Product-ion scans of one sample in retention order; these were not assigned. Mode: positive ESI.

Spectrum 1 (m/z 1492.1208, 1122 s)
733.5504|100%,759.5647|95%,732.5305|65%,758.5656|61%,760.5611|59%,734.5424|51%,773.6368|14%,747.5718|12%,
774.6656|10%,772.6667|10%,746.5961|8%,942.7852|8%,1433.2369|8%,748.6812|7%

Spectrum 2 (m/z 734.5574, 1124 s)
184.0265|100%,184.9968|26%,186.0158|12%

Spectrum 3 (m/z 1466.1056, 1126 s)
733.6085|100%,732.6193|63%,734.5873|55%,747.6138|15%,748.5819|8%,746.5983|7%,916.5914|7%,1407.1405|5%,
917.6978|3%,915.5995|2%

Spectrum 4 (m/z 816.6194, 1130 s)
758.5422|100%,675.5139|99%,631.5931|33%,630.7598|7%,629.6334|6%

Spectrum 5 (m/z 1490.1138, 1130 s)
758.5325|100%,732.5179|91%,746.5068|14%,772.5519|14%,941.5750|7%,915.6287|6%,1430.9901|4%

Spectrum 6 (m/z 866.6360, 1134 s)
808.6407|100%,681.6353|20%,542.6940|18%,541.7296|14%,540.6597|13%,725.6150|12%,809.2556|5%,523.6404|3%,
781.5118|3%,704.7388|2%

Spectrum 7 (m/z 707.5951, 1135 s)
184.0733|100%,185.0769|24%,186.0776|10%

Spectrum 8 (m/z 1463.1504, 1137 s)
758.6102|100%,941.6575|94%,705.6108|59%,772.7484|8%,719.7433|4%,759.2838|2%

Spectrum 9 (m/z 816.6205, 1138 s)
758.4984|100%,675.5851|27%,631.5512|19%,630.4826|3%,629.5847|2%

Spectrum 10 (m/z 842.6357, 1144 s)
784.6367|100%,657.7205|53%,783.6083|14%,701.6057|14%,655.7452|6%,656.6533|6%,659.5280|3%,744.8229|2%

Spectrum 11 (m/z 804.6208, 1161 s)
457.2028|100%,184.0732|92%,343.1942|56%,475.2126|37%,663.5271|22%,444.2176|10%,377.3059|9%,500.2448|8%,
298.7807|7%,254.3104|7%,606.4758|6%,270.1943|6%,564.3980|6%,324.2496|6%

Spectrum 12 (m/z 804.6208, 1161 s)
746.5386|100%,761.4147|16%,663.4979|15%,745.3355|4%

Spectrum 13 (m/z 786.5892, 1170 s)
183.9936|100%,184.9890|22%,186.0017|6%

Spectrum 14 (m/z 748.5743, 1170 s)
184.0160|100%,364.2172|91%,385.2434|35%,185.0176|27%,730.4970|16%,624.5565|11%,186.0354|9%,266.2923|3%

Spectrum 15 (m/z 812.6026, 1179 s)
184.0362|100%,185.0151|19%,627.5775|11%,725.5123|9%,605.5670|9%,207.9706|8%,714.6436|4%,186.0399|3%,
754.5649|3%

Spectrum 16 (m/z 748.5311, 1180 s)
364.2458|100%,385.2357|38%,184.0252|34%,730.4914|14%,185.0181|11%,186.0040|3%,624.5977|3%,607.5860|3%,
266.2089|3%

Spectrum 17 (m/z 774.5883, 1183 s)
184.0864|100%,390.3061|91%,385.2940|27%,185.0840|23%,756.6048|13%,650.5887|10%,186.0822|7%,649.5842|5%,
716.5815|4%,774.5986|2%

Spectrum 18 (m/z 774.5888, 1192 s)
184.0249|100%,185.0462|22%,650.5406|10%,390.2679|9%,186.0528|8%,649.5234|4%,385.3505|3%

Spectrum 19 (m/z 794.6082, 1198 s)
653.6152|100%,184.0730|84%,735.5638|82%,652.6921|45%,611.5739|18%,651.6547|11%

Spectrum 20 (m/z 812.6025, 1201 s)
183.9930|100%,184.9936|18%,725.4232|6%,207.9202|5%,605.4978|5%,754.4937|5%,627.5431|5%,186.0010|3%,
714.5138|3%

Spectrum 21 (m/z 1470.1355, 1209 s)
735.6056|100%,734.6129|64%,736.5747|53%,749.6335|15%,748.5924|10%,750.6294|9%,1411.1062|6%,918.6227|6%,
919.7356|5%,917.6044|3%

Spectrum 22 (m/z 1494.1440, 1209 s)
760.5526|100%,734.5573|92%,748.5809|15%,774.5808|13%,943.5980|6%,917.6042|6%,1435.0673|5%,735.3107|3%,
761.2059|3%

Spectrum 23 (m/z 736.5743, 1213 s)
184.0734|100%,185.0770|25%,186.0777|10%

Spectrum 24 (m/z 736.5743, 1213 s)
184.0588|100%,185.0476|31%,186.0746|12%

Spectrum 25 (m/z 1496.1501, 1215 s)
761.6526|100%,735.6342|85%,734.6266|55%,762.6471|55%,760.6512|54%,736.6235|41%,749.6112|13%,1437.1753|12%,
775.6986|11%,776.7692|8%,750.6088|7%,918.6737|7%,748.6752|6%,944.7542|5%

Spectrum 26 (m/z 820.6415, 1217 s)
679.5549|100%,762.5992|76%,782.6485|67%,761.5549|62%,783.7124|18%,678.5798|14%,651.6010|8%,637.5632|7%,
677.5211|5%,184.1449|4%,516.3278|3%,504.4135|2%,485.4632|2%,802.4956|2%

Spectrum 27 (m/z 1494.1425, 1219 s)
734.5398|100%,760.6165|93%,748.6887|16%,774.6353|15%,943.7614|11%,917.6803|8%,1435.1150|6%,759.7883|5%,
762.6799|4%,732.6205|3%,944.8090|3%,945.8541|3%,761.7352|3%,735.2063|2%

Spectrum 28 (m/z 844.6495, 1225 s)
786.6200|100%,703.6205|76%,784.5969|11%,659.7568|8%,785.5917|8%,504.5092|6%,588.4241|4%,787.3625|4%,
505.4506|3%,506.4857|3%,478.3569|2%

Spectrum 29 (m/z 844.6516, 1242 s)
786.6896|100%,703.7291|52%,762.6309|18%,659.6301|14%,785.6993|5%,784.5998|4%

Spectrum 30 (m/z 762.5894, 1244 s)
184.0733|100%,185.0769|22%,186.0775|8%

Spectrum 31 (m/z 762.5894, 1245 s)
184.0820|100%,185.0876|27%,186.1049|8%,506.3807|4%

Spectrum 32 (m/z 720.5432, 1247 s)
579.5801|100%,578.7083|25%,577.6414|11%

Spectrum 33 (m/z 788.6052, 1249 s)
184.0819|100%,185.0785|22%,186.0645|5%

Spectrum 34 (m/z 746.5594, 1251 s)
605.5413|100%,184.0732|99%,604.5379|12%,185.0768|9%,603.5343|8%,266.2558|5%,265.2514|3%

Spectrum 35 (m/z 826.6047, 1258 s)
627.5341|100%,184.0731|64%,341.3049|47%,185.0766|19%,186.0770|6%,203.1794|4%,330.2788|4%,269.2270|4%,
119.0858|3%,97.9931|3%,628.5218|3%,133.1011|3%,97.9768|3%,567.2046|3%

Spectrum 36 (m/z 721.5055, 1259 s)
580.6354|100%,578.5846|33%,579.5302|11%,566.6785|8%,507.7842|6%,581.2805|6%,514.3227|5%,256.2526|4%,
606.7736|4%,596.4996|4%,552.6873|4%,694.7100|4%,284.2820|4%,703.3720|4%

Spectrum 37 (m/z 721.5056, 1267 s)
580.5677|100%,579.6263|25%,578.6364|19%,184.0836|13%,702.8359|5%,186.0093|5%,663.6124|4%,566.6569|4%,
283.2156|3%,465.5188|2%,577.4600|2%,623.6604|2%,597.6073|2%

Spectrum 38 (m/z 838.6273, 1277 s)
184.0972|100%,653.6163|15%,779.5914|11%,185.0956|8%,778.5956|3%,186.1618|2%

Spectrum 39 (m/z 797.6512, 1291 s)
656.6015|100%,738.5238|42%,737.5056|41%,184.0246|39%,655.7671|15%,779.6002|8%,614.5399|8%,613.5240|7%,
654.6076|4%,755.5955|2%

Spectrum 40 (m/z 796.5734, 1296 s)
655.5510|100%,654.6566|37%,184.0309|14%,653.6448|7%,737.5298|6%,736.6143|3%

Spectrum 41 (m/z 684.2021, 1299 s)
341.0178|100%,359.0284|82%,355.0700|76%,221.0844|50%,429.0884|47%,149.0449|31%,225.0429|30%,285.0095|19%,
281.0510|18%,400.9847|17%,239.0950|15%,299.0617|14%,266.9991|9%,475.0031|8%

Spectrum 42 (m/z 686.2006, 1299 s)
343.0158|100%,341.0178|80%,361.0262|77%,359.0287|75%,221.0844|74%,357.0680|72%,355.0705|61%,431.0875|54%,
149.0450|52%,342.0183|51%,225.0433|46%,356.0703|37%,360.0290|37%,429.0876|26%

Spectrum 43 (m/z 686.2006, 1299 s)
431.0796|100%,429.0681|44%,430.0918|36%,357.1190|16%,343.0742|12%,355.0807|11%,340.9898|9%,356.0483|6%,
342.0132|6%,447.2147|3%,669.5341|3%,221.0859|2%

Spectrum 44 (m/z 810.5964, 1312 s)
627.5318|100%,751.5242|83%,146.9819|82%,810.5986|58%,605.5504|40%,184.0734|6%,467.2535|3%,628.5400|3%,
750.5672|2%,626.5715|2%

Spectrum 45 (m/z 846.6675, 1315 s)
788.6021|100%,705.5663|35%,787.6077|15%,817.3524|7%,661.6855|5%,504.3887|4%,789.2957|3%,562.3458|3%,
183.9751|3%,762.6429|3%,786.6318|3%,810.7018|3%,506.3978|3%,800.6931|2%

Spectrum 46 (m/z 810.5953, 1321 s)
146.9818|100%,627.5317|82%,605.5502|51%,751.5244|30%,810.5986|12%,467.2533|5%,184.0733|3%,265.2526|2%

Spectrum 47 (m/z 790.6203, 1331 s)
184.0733|100%,185.0769|20%,186.0775|5%

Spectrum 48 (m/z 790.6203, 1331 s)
184.0253|100%,185.0125|22%,605.5447|14%,506.2506|12%,747.4926|8%,186.0239|7%,441.2766|5%,406.3700|4%,
649.6116|4%,508.3157|3%,507.2001|3%,443.2690|2%

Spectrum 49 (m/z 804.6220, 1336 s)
184.0734|100%,605.5503|30%,185.0770|17%,186.0778|4%,804.6334|3%

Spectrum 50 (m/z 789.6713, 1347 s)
184.0268|100%,185.0211|20%,746.6264|7%,771.7482|7%,506.2917|6%,186.1390|5%,745.5597|4%,665.7114|3%,
770.7310|3%,441.2451|3%

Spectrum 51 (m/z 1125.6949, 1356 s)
1011.7263|100%,955.5698|69%,899.5220|42%,1067.8577|34%,1011.1022|12%,1040.2706|9%,1107.2271|7%,843.4324|7%,
821.8389|6%,1109.0114|5%,811.7665|5%,961.2190|3%,1066.3221|3%,1034.2504|3%

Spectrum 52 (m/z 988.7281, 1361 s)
970.7384|100%,646.6736|57%,821.7145|34%,971.9272|29%,906.6000|27%,835.7531|27%,953.2659|21%,928.5568|19%,
848.6243|16%,920.6281|16%,826.3987|16%,849.6219|14%,958.6292|14%,664.6972|13%

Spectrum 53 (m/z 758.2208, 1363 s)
281.0510|100%,299.0617|78%,341.0179|70%,149.0449|70%,359.0284|61%,415.0365|57%,221.0844|54%,355.0701|49%,
184.0733|31%,225.0429|31%,344.9766|20%,147.0656|18%,239.0948|18%,285.0097|15%

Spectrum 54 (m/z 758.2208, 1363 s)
503.1055|100%,281.0490|88%,429.0791|58%,299.0204|19%,355.0737|18%,341.0410|16%,415.0879|9%,184.0837|4%,
221.1915|4%,617.6263|4%,741.1483|4%,359.0333|4%,616.6859|3%,739.7906|3%

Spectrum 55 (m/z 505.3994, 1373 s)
487.4320|100%,505.3983|28%,447.1432|18%,497.1170|13%,488.4843|11%,477.4801|6%,381.3697|6%,445.1655|5%,
463.3146|5%,461.3317|4%,329.2311|4%,459.3451|4%,235.0852|4%,367.4297|3%

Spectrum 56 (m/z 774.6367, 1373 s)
184.0023|100%,633.5584|15%,650.5613|3%,756.7377|2%

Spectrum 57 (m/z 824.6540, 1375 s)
765.6425|100%,184.0441|57%,683.6157|51%,764.6632|16%,641.6289|4%

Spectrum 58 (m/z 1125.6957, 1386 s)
1067.7489|100%,835.7195|10%,1107.9720|7%,621.9366|6%,822.7836|6%,1011.6695|5%,844.4694|5%,1108.9861|4%,
639.8328|4%,906.8341|3%,775.8684|3%,828.5249|3%,1081.9375|3%,1007.5731|3%

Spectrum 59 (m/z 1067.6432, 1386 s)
955.5180|100%,899.4557|84%,843.3930|61%,1011.5805|23%,787.3318|11%

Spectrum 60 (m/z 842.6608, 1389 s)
184.0092|100%,787.4340|16%,786.7869|11%,657.6160|3%,833.4135|3%,813.5830|2%,631.4418|2%,783.6300|2%

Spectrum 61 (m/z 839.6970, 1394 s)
184.0280|100%,780.6309|33%,821.7095|26%,779.6712|25%,656.6078|5%,778.7703|3%,655.6223|3%

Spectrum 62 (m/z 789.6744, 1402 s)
184.0105|100%,185.0032|18%,771.6525|16%,666.6437|9%,186.0337|8%,604.5204|4%,770.5886|3%,665.6469|3%

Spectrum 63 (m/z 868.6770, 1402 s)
184.0305|100%,792.6878|44%,810.6590|38%,809.6843|8%,630.6249|7%,683.6790|4%,812.5449|3%,648.6246|2%

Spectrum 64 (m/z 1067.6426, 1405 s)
956.5204|100%,955.5178|70%,900.4599|18%,899.4558|16%,1012.5846|14%,1011.5804|9%,843.3908|3%,844.3967|3%

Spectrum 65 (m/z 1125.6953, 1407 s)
1067.6807|100%,772.5981|54%,639.6918|42%,771.6025|26%,638.8603|19%,801.7462|18%,835.7988|14%,1066.2880|12%,
1057.5741|11%,963.7578|11%,1107.8790|11%,849.8672|10%,810.5254|10%,1022.4554|10%

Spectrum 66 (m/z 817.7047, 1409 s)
184.0654|100%,185.0622|26%,799.7625|11%,186.0184|9%,774.6479|3%

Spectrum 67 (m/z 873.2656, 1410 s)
829.6165|100%,731.6779|97%,813.6620|71%,732.7191|57%,830.6550|54%,814.7648|42%,690.6257|18%,689.6571|14%,
812.7518|14%,749.6404|9%,309.3660|8%,815.7930|5%,268.2388|4%,788.7167|3%

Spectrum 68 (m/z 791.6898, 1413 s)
184.0902|100%,185.0643|25%,666.7031|24%,667.7003|21%,773.7671|7%,186.0670|7%,772.7184|3%

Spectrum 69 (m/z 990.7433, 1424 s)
823.7570|100%,908.6844|39%,972.6738|31%,905.7170|19%,648.7062|15%,973.6784|10%,932.8444|10%,824.7490|9%,
887.5383|7%,666.8541|7%,850.8177|7%,930.4666|4%,886.4336|4%,810.6353|4%

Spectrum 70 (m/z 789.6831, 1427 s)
184.0559|100%,648.6204|11%,771.7372|11%,666.6555|10%,604.6503|6%,184.8370|3%,746.6780|3%,627.7733|3%,
665.7009|2%

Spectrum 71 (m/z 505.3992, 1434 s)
487.4736|100%,469.5219|29%,447.3142|15%,488.3495|9%,486.6895|8%,477.5591|6%,407.3725|6%,393.4031|6%,
337.0877|6%,437.1680|5%,463.4477|5%,461.4102|5%,311.3535|5%,449.3928|5%

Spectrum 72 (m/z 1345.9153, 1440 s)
997.8559|100%,996.8650|30%,824.4924|13%,822.5796|11%,1186.0133|10%,1264.4933|9%,1277.7041|8%,1032.1522|7%,
1284.8934|7%,1263.8633|6%,1288.8339|6%,1232.5928|6%,1327.6099|6%,1105.0371|6%

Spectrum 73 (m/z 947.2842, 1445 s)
184.0732|100%,681.6342|11%,805.6354|9%,125.0000|3%,481.1693|2%,717.6901|2%,864.6947|2%,916.9788|2%,
912.7052|2%,894.5356|2%,670.8140|2%,203.2598|2%,239.8113|2%

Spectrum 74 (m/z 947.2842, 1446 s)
864.6874|100%,865.7025|38%,863.8125|7%,887.7733|7%,928.8990|6%,886.6345|5%,888.7969|5%,862.7510|4%,
607.4820|3%,782.7416|3%,828.0809|3%,837.7504|3%,929.7903|2%,908.9661|2%

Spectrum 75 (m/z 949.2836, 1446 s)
863.7684|100%,864.8027|89%,866.7772|25%,837.7330|21%,867.7407|16%,838.8616|7%,889.7467|7%,888.5576|6%,
880.8379|4%,881.7434|3%

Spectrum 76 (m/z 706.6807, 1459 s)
580.3631|100%,579.3583|59%,184.0733|52%,453.2188|44%,454.2219|42%,264.2686|16%,327.0774|14%,328.0798|6%,
185.0788|3%,209.1992|3%,668.0932|2%,171.9225|2%,394.2285|2%

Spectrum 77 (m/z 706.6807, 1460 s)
580.3723|100%,579.3456|64%,648.5479|24%,630.6376|21%,454.1803|10%,688.6589|10%,453.2966|8%,581.5156|4%,
184.1601|3%,646.5941|2%

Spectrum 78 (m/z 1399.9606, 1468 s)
823.4902|100%,852.5618|80%,822.5416|67%,851.4952|67%,824.5280|62%,853.6068|49%,850.5975|47%,825.5785|46%,
575.5486|45%,548.6556|39%,576.5096|34%,549.5647|33%,578.6576|24%,547.6094|21%

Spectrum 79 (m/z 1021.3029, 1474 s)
840.7677|100%,946.8680|79%,839.8137|32%,768.4849|29%,371.1921|27%,937.6305|26%,612.2055|26%,919.6125|19%,
687.7673|17%,1004.9224|17%,962.4898|16%,767.5832|16%,986.8580|15%,964.6334|15%

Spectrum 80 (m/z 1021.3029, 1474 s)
839.7242|100%,945.7036|61%,936.7670|40%,711.6528|38%,430.4225|31%,963.7636|29%,1002.8903|27%,908.0311|26%,
1003.7895|24%,838.8940|22%,961.3483|19%,944.8901|19%,964.7241|17%,840.8340|16%

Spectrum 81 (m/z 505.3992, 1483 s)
487.5130|100%,447.2041|26%,469.5745|22%,488.3234|20%,445.1797|12%,463.1898|10%,433.5009|9%,449.4796|9%,
486.5453|8%,347.3723|7%,421.3447|6%,365.2689|6%,436.8224|5%,423.2300|5%

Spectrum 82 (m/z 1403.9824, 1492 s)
575.5944|100%,576.7921|45%,839.4752|44%,548.7985|41%,857.5677|37%,827.6254|37%,809.4008|32%,577.8922|31%,
1381.3777|30%,967.9404|26%,1240.7993|25%,1386.2214|23%,885.5743|23%,1387.0811|21%

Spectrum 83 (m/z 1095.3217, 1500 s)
1038.7109|100%,1078.9072|97%,1035.5472|95%,1076.5536|88%,1062.6311|56%,851.9629|48%,469.2750|46%,1074.9772|46%,
919.4676|42%,819.6403|38%,910.8817|31%,431.1097|31%,1036.3860|28%,528.4643|24%

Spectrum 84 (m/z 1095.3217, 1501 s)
1077.6909|100%,1074.9648|52%,1010.6761|50%,1072.6810|41%,741.6757|30%,1032.4789|24%,902.6900|24%,760.7382|23%,
789.2476|22%,1060.7880|21%,811.7507|16%,1049.6946|16%,648.8124|16%,713.5555|15%

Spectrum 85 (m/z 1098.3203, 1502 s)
1080.5063|100%,1030.7393|60%,1078.0708|36%,865.8419|36%,1013.7481|34%,814.9590|33%,1016.9333|32%,764.5011|31%,
1074.8988|24%,1016.0784|22%,995.9241|21%,890.7841|19%,856.1899|16%,663.5422|15%

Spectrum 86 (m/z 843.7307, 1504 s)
183.9930|100%,825.6425|27%

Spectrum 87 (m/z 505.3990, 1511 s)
487.4331|100%,488.3772|33%,469.3505|32%,447.1799|22%,496.9782|20%,421.2382|15%,486.7465|14%,463.2964|13%,
431.4981|9%,417.0040|9%,449.5432|8%,318.9746|8%,485.4341|7%,470.4148|7%

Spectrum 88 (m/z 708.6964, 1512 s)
650.6211|100%,632.6211|93%,690.7443|19%,691.6806|11%,648.4515|6%,689.9908|4%,673.6086|4%,652.4193|4%,
622.8798|3%,663.5845|3%,574.5586|3%,662.6544|3%,651.5723|3%,649.3183|2%

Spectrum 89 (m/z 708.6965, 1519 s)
691.6393|100%,690.6491|84%,673.6068|72%,632.6914|56%,650.6064|48%,409.3516|29%,341.1716|25%,339.3145|21%,
582.5235|21%,437.3919|17%,311.2887|15%,641.1603|15%,648.6537|13%,662.8569|12%

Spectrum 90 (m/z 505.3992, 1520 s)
487.4771|100%,447.1951|25%,329.3121|15%,496.8211|12%,469.5619|12%,253.0742|10%,461.0489|8%,283.3050|8%,
449.4955|7%,268.9989|6%,463.3014|6%,141.1052|5%,446.3826|5%,379.9500|5%

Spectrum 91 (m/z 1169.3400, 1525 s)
1152.1447|100%,1111.7756|56%,1082.9114|54%,1146.9366|51%,956.9551|39%,1133.6891|37%,1153.6813|36%,986.0696|33%,
1084.7902|30%,1074.1445|29%,1108.9717|28%,563.2570|26%,892.6022|25%,1151.1351|22%

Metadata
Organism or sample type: Homo sapiens
Acquired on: LTQ Orbitrap Velos
Run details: treatment: mock infection; strain: Huh7 cell line; material: cultured cells (lipid extract); time: 24 h post infection; method: positive ion mode lipidomics, LC-MS/MS
Title: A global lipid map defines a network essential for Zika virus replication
